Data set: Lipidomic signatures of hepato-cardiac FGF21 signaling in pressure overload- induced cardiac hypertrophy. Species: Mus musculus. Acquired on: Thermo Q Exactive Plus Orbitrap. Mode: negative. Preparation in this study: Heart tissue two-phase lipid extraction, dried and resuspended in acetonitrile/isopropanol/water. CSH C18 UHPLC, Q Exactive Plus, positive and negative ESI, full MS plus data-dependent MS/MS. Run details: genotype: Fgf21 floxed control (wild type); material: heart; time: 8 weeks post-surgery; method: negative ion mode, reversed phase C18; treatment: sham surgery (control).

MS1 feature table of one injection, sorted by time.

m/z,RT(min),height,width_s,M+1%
954.4422,10.46,7.2e4,7,-
745.6115,10.47,4.2e5,20,43
820.6194,10.47,3.0e5,12,42
876.4862,10.47,2.4e5,8,78
743.5973,10.47,2.1e5,9,-
951.5603,10.47,1.3e5,13,-
742.6329,10.47,1.1e5,15,49
793.6006,10.47,1.0e5,14,63
892.4814,10.47,1.0e5,7,59
756.5558,10.47,8.4e4,13,62
929.4847,10.47,6.1e4,10,-
953.4432,10.47,5.9e4,5,-
762.6011,10.49,3.1e5,22,47
917.6071,10.49,2.4e5,12,59
1027.8672,10.49,7.6e4,24,-
872.6203,10.49,7.2e4,12,-
230.9878,10.49,6.2e4,10,-
163.8885,10.49,6.1e4,98,-
925.4904,10.50,2.5e5,11,-
473.2829,10.50,1.6e5,35,38
743.6110,10.51,2.2e5,14,-
952.5594,10.51,2.0e5,14,50
839.6195,10.51,2.0e5,55,-
1142.8473,10.51,1.1e5,20,38
843.5935,10.53,3.0e5,56,54
871.6169,10.53,1.1e5,13,-
744.6010,10.53,1.0e5,11,-
162.8873,10.55,1.0e5,30,-
816.6136,10.56,3.8e5,19,57
802.5773,10.56,7.8e4,13,-
854.5929,10.56,7.5e4,23,-
857.5728,10.56,6.5e4,31,-
224.9960,10.56,6.3e4,102,-
235.9306,10.60,6.0e4,108,-
702.5457,10.63,1.4e5,17,67
200.8505,10.64,7.1e4,17,-
212.9973,10.65,8.9e4,19,-
955.5227,10.65,8.4e4,13,-
804.5787,10.65,7.0e4,14,-
201.8582,10.67,2.3e5,15,-
334.8557,10.67,1.5e5,16,-
338.8582,10.67,1.0e5,16,-
244.8229,10.68,3.4e5,15,-
198.9035,10.68,1.8e5,10,-
258.9009,10.68,1.5e5,17,-
198.8636,10.68,1.2e5,15,-
332.8561,10.68,1.0e5,16,-
182.9184,10.68,7.7e4,20,-
304.8661,10.68,7.5e4,13,-
349.8172,10.68,6.5e4,13,-
247.8923,10.68,6.1e4,13,-
247.8238,10.68,6.1e4,14,-
376.8364,10.68,6.0e4,10,-
245.8947,10.69,3.6e5,13,-
243.8241,10.69,3.2e5,16,-
336.8564,10.69,2.4e5,17,-
248.8257,10.69,1.8e5,15,-
330.8576,10.69,1.5e5,13,-
243.9058,10.69,1.4e5,14,-
217.8777,10.69,1.1e5,11,-
335.8567,10.69,1.0e5,17,-
359.8461,10.69,8.9e4,17,-
399.0104,10.69,6.3e4,3,-
199.8502,10.70,3.0e5,14,-
240.8250,10.70,2.8e5,17,-
245.8243,10.70,1.8e5,16,-
242.8233,10.70,1.7e5,17,-
183.9162,10.70,1.3e5,14,-
227.9066,10.70,1.0e5,15,-
175.8877,10.70,8.8e4,113,-
157.8841,10.72,1.8e5,209,-
333.8567,10.72,1.7e5,15,-
226.9087,10.73,1.0e5,14,-
823.5832,10.73,7.9e4,33,-
909.6441,10.73,7.7e4,12,-
207.8778,10.73,7.6e4,19,-
342.8557,10.76,1.2e5,48,-
358.8484,10.76,5.9e4,17,-
353.0048,10.77,6.0e4,69,-
754.5677,10.81,1.3e5,12,-
794.5329,10.81,7.3e4,11,-
874.4763,10.81,6.6e4,12,-
826.4707,10.85,1.3e5,10,45
245.0042,10.85,7.2e4,66,-
895.6279,10.85,6.9e4,11,-
284.9972,10.85,6.8e4,105,-
230.9869,10.85,6.5e4,13,-
836.6203,10.86,9.2e4,16,-
875.4736,10.87,2.0e5,10,51
479.0339,10.89,6.6e4,105,-
894.6247,10.90,1.1e5,14,-
900.5960,10.90,1.0e5,25,-
279.1716,10.90,9.2e4,68,-
212.9972,10.90,7.4e4,7,-
565.0488,10.90,7.0e4,10,-
511.0401,10.90,6.0e4,91,-
756.5558,10.91,2.9e5,12,55
849.5986,10.91,1.9e5,27,-
746.6152,10.91,1.5e5,17,31
726.6464,10.91,7.4e4,17,-
451.0393,10.91,6.5e4,108,-
235.1085,10.91,6.1e4,127,-
341.8579,10.93,7.5e4,55,-
870.6240,10.93,6.7e4,18,-
981.5383,10.95,2.1e5,25,58
946.5860,10.96,1.7e5,24,-
850.6015,10.96,1.0e5,25,31
196.8781,10.96,6.2e4,103,-
675.0472,10.96,6.2e4,13,-
209.0035,10.96,5.9e4,113,-
772.5875,10.97,1.7e5,22,50
980.5396,10.98,1.3e5,25,-
947.5887,10.99,1.1e5,21,40
212.9972,10.99,7.4e4,4,-
764.5613,10.99,6.9e4,9,-
822.5804,11.01,1.0e5,17,-
279.0064,11.03,6.3e4,132,-
501.0365,11.04,7.2e4,55,-
515.0151,11.05,6.4e4,100,-
193.9258,11.06,1.1e5,243,-
746.6152,11.09,8.7e4,13,-
724.5200,11.10,1.6e5,10,60
228.9051,11.11,7.1e4,80,-
627.5325,11.14,3.7e5,10,42
850.5618,11.14,2.2e5,4,51
768.5563,11.14,1.0e5,14,47
289.0118,11.14,6.1e4,63,-
572.4328,11.20,7.0e4,11,-
519.0270,11.21,6.8e4,120,-
417.0174,11.21,6.3e4,64,-
397.0309,11.24,6.0e4,76,-
212.9974,11.25,8.9e4,25,-
882.6246,11.26,3.1e5,15,62
230.9881,11.26,6.0e4,5,-
307.0024,11.28,6.1e4,35,-
908.6405,11.32,1.3e5,21,65
804.5797,11.32,6.0e4,34,-
183.9162,11.33,2.1e5,116,-
227.9066,11.33,1.7e5,111,-
215.8454,11.34,7.6e4,26,-
359.8462,11.36,1.0e5,74,-
802.5771,11.39,2.0e5,12,75
178.8577,11.41,1.3e5,23,-
649.4550,11.43,3.7e5,10,46
218.8773,11.43,1.4e5,129,-
764.5611,11.43,9.0e4,15,53
330.8576,11.47,2.5e5,25,-
219.8781,11.47,2.2e5,207,-
178.8577,11.47,1.3e5,5,-
230.9877,11.48,6.0e4,4,-
194.9878,11.54,5.9e4,161,-
790.5772,11.58,9.0e4,12,61
800.6272,11.61,2.0e5,9,54
178.8578,11.61,1.5e5,10,-
806.6490,11.61,1.2e5,15,-
752.5609,11.65,3.7e5,13,48
653.5484,11.65,3.0e5,10,53
750.5346,11.65,1.5e5,9,65
805.6457,11.67,2.6e5,13,-
806.5721,11.67,2.3e5,13,48
178.8577,11.71,1.1e5,4,-
885.6442,11.71,8.1e4,22,-
893.4857,11.73,8.1e4,12,-
210.8479,11.76,7.3e4,46,-
844.4812,11.76,6.0e4,13,58
180.9724,11.77,8.6e4,100,-
714.5455,11.77,7.1e4,11,-
884.6404,11.79,1.4e5,23,-
178.8577,11.82,1.4e5,5,-
376.8362,11.83,1.0e5,110,-
349.8172,11.84,9.9e4,109,-
245.8159,11.84,7.1e4,115,-
772.5775,11.84,6.9e4,10,-
220.8769,11.87,2.4e5,204,-
771.5749,11.87,2.4e5,16,-
178.8577,11.87,1.2e5,3,-
698.5504,11.87,8.9e4,14,-
243.8153,11.87,6.0e4,59,-
764.5611,11.89,2.3e5,12,47
879.5963,11.89,6.4e4,57,-
186.8871,11.91,2.7e5,208,-
176.8584,11.92,8.2e4,57,-
216.8791,11.95,2.4e5,159,-
245.9034,11.95,6.3e4,88,-
178.8577,11.97,1.2e5,8,-
740.5612,11.98,6.3e4,16,69
182.9184,12.00,9.4e4,89,-
178.9768,12.00,6.6e4,139,-
245.0041,12.00,5.9e4,16,-
790.5771,12.04,9.1e4,14,-
779.5804,12.04,8.4e4,25,-
757.6261,12.04,6.3e4,15,-
636.5582,12.06,1.6e5,11,42
834.6357,12.06,1.0e5,13,54
820.5877,12.08,9.8e4,17,61
931.6230,12.08,8.5e4,15,58
966.5754,12.09,7.2e4,16,64
226.9087,12.10,1.1e5,47,-
875.6874,12.12,3.3e5,13,49
802.5771,12.14,3.0e5,13,-
857.6770,12.16,8.9e4,15,-
222.8777,12.17,3.5e5,212,-
849.6714,12.20,1.4e5,14,47
192.8895,12.22,3.0e5,211,-
218.8773,12.22,1.4e5,27,-
178.8576,12.24,1.2e5,3,-
221.8783,12.26,1.5e5,204,-
259.9011,12.26,7.8e4,120,-
176.8583,12.27,7.6e4,17,-
820.6085,12.28,1.3e5,18,44
178.8577,12.29,1.3e5,5,-
218.8773,12.29,1.2e5,4,-
202.8564,12.30,1.2e5,113,-
206.9720,12.30,1.0e5,76,-
163.8865,12.32,1.8e5,213,-
218.8772,12.35,1.3e5,3,-
1186.7404,12.35,1.2e5,20,-
366.8073,12.35,6.6e4,24,-
918.6610,12.35,6.6e4,19,-
333.8567,12.36,3.7e5,117,-
1185.7368,12.38,2.0e5,22,-
189.8880,12.39,2.8e5,214,-
184.8630,12.40,8.5e4,27,-
244.9034,12.40,6.5e4,6,-
330.8577,12.41,3.1e5,62,-
243.9057,12.41,2.4e5,110,-
217.8534,12.41,6.2e4,107,-
245.8242,12.42,4.2e5,116,-
892.6453,12.42,7.8e4,15,-
164.8943,12.44,3.8e5,216,-
338.8581,12.44,2.3e5,118,-
158.8919,12.45,3.7e5,210,-
244.9168,12.45,6.1e4,122,-
335.8567,12.48,2.8e5,116,-
218.8773,12.48,1.4e5,22,-
740.5610,12.48,1.2e5,11,-
197.8558,12.48,1.0e5,58,-
159.8837,12.49,3.2e5,215,-
796.5879,12.49,6.5e4,17,-
289.0118,12.49,6.0e4,79,-
816.6135,12.51,1.5e5,16,42
155.8858,12.52,2.8e5,213,-
224.8798,12.54,1.6e5,153,-
244.8291,12.54,6.1e4,54,-
304.8661,12.55,1.3e5,55,-
829.5959,12.56,4.0e5,12,29
178.8577,12.56,2.1e5,20,-
298.8674,12.56,7.6e4,44,-
321.0182,12.56,7.3e4,41,-
248.8257,12.57,4.1e5,118,-
158.8849,12.57,2.9e5,214,-
330.8576,12.57,2.8e5,4,-
839.6197,12.57,1.1e5,18,-
238.9321,12.57,6.7e4,85,-
198.8636,12.58,2.4e5,115,-
843.5936,12.58,1.7e5,18,-
212.9974,12.58,6.8e4,43,-
332.9985,12.58,6.2e4,109,-
846.6239,12.60,3.5e5,32,-
951.5062,12.60,2.2e5,14,66
845.6669,12.60,1.4e5,15,-
729.6160,12.60,1.2e5,12,-
473.2829,12.60,1.0e5,12,-
723.5360,12.60,6.0e4,21,-
659.0358,12.60,5.9e4,55,-
762.6010,12.61,1.6e5,16,-
870.5641,12.61,8.6e4,14,-
1141.8441,12.61,6.7e4,12,74
194.9877,12.61,6.1e4,45,-
859.5883,12.62,4.1e5,15,58
258.9009,12.62,3.2e5,111,-
609.5580,12.62,1.4e5,21,49
950.5076,12.62,1.2e5,11,-
172.8886,12.62,8.8e4,33,-
746.6155,12.62,8.5e4,31,-
243.9529,12.62,8.0e4,33,-
847.6273,12.64,2.0e5,29,36
902.5022,12.64,1.6e5,12,59
581.5270,12.64,6.8e4,21,-
844.5962,12.66,1.2e5,18,-
840.6227,12.67,6.7e4,18,-
303.8665,12.68,6.2e4,51,-
210.8479,12.69,1.0e5,58,-
212.9974,12.69,7.2e4,8,-
301.0118,12.69,6.2e4,37,-
241.8253,12.72,8.1e4,57,-
334.8557,12.73,3.8e5,118,-
330.8577,12.73,2.9e5,30,-
302.8653,12.73,1.1e5,56,-
301.8664,12.73,8.5e4,115,-
239.8172,12.73,6.3e4,53,-
161.8929,12.74,3.9e5,195,-
332.8561,12.74,2.0e5,117,-
337.8561,12.75,8.0e4,56,-
247.8238,12.77,1.2e5,114,-
192.8554,12.77,6.8e4,32,-
178.8577,12.78,1.4e5,9,-
624.5579,12.82,3.9e5,10,41
240.9113,12.82,1.1e5,21,-
216.8532,12.85,1.9e5,118,-
641.5480,12.85,8.2e4,13,39
650.5737,12.86,8.2e4,9,46
176.8583,12.86,6.1e4,6,-
160.8851,12.87,1.8e5,213,-
178.8577,12.87,1.5e5,5,-
274.8961,12.87,9.4e4,111,-
341.8848,12.92,1.6e5,23,-
178.8577,12.93,1.5e5,5,-
403.0215,12.93,7.4e4,24,-
206.8784,12.94,8.2e4,31,-
176.8583,12.94,8.0e4,5,-
366.8074,12.94,6.3e4,22,-
197.8514,12.95,8.7e4,24,-
218.8770,12.96,1.0e5,4,-
171.8842,12.99,4.1e5,24,-
792.6136,12.99,2.7e5,28,-
656.5845,12.99,1.6e5,5,54
218.8773,13.00,9.1e4,19,-
152.9102,13.00,9.0e4,9,-
230.9881,13.00,6.5e4,18,-
219.8748,13.01,2.0e5,23,-
249.8919,13.01,1.3e5,11,-
190.8583,13.01,1.3e5,26,-
173.8813,13.01,1.2e5,21,-
732.5562,13.01,9.0e4,6,-
246.9013,13.01,7.9e4,12,-
195.8544,13.01,7.5e4,24,-
197.9056,13.01,6.9e4,10,-
265.1481,13.03,2.5e5,14,-
207.8778,13.03,2.0e5,65,-
178.8577,13.03,1.7e5,4,-
246.8949,13.03,1.4e5,11,-
712.5662,13.03,1.2e5,8,-
161.9124,13.03,1.2e5,94,-
236.8415,13.03,1.1e5,25,-
209.8799,13.03,8.4e4,23,-
541.0309,13.03,7.1e4,8,-
487.0208,13.03,6.7e4,11,-
303.0074,13.03,6.4e4,11,-
818.6296,13.04,3.3e5,10,-
247.8988,13.04,8.2e4,10,-
176.8582,13.04,8.1e4,4,-
356.9993,13.04,7.1e4,25,-
533.0427,13.04,6.6e4,15,-
209.0035,13.04,6.2e4,63,-
332.9985,13.04,6.0e4,25,-
793.6169,13.05,1.4e5,29,-
204.8782,13.05,1.3e5,95,-
593.0441,13.05,6.4e4,6,-
567.0285,13.05,6.2e4,30,-
245.9032,13.07,2.1e5,11,-
205.8770,13.07,1.4e5,52,-
203.8774,13.07,8.5e4,49,-
879.5963,13.07,6.9e4,12,-
806.5982,13.08,3.2e5,12,-
177.9075,13.08,7.4e4,102,-
307.0024,13.08,6.5e4,17,-
319.0025,13.08,6.5e4,46,-
830.5927,13.08,6.3e4,10,-
395.0153,13.08,6.1e4,12,-
832.6093,13.09,2.1e5,13,60
814.6427,13.09,1.8e5,4,46
819.6332,13.09,1.6e5,10,-
176.8580,13.09,1.0e5,4,-
758.5716,13.11,3.8e5,6,39
667.5642,13.11,3.7e5,5,37
820.5882,13.11,2.1e5,4,54
872.6848,13.11,1.7e5,4,-
868.6449,13.11,1.6e5,6,54
819.6613,13.11,1.5e5,5,-
878.5930,13.11,1.5e5,32,-
201.8791,13.11,1.4e5,57,-
210.8478,13.11,1.1e5,5,-
676.5896,13.11,1.0e5,4,-
828.4865,13.11,7.1e4,4,-
910.6556,13.11,6.9e4,13,-
846.6688,13.12,2.4e5,4,-
872.6403,13.12,1.3e5,10,-
850.5618,13.12,1.1e5,35,67
877.4890,13.12,1.0e5,5,-
796.5872,13.12,9.6e4,4,-
236.9953,13.12,8.9e4,39,-
803.6294,13.12,8.8e4,17,-
583.0397,13.12,6.2e4,28,-
774.5818,13.14,1.2e5,4,-
894.6608,13.14,1.1e5,6,-
611.0345,13.14,8.1e4,75,-
211.8493,13.14,8.0e4,8,-
643.0410,13.14,7.4e4,28,-
543.0467,13.14,7.3e4,75,-
208.8484,13.14,7.2e4,11,-
591.0475,13.14,7.1e4,38,-
633.0370,13.14,6.8e4,17,-
485.0245,13.14,6.5e4,11,-
154.9914,13.14,6.5e4,19,-
527.0149,13.14,6.4e4,7,-
429.0372,13.14,6.3e4,13,-
427.0209,13.14,6.3e4,7,-
509.0243,13.14,6.0e4,9,-
160.8876,13.14,6.0e4,20,-
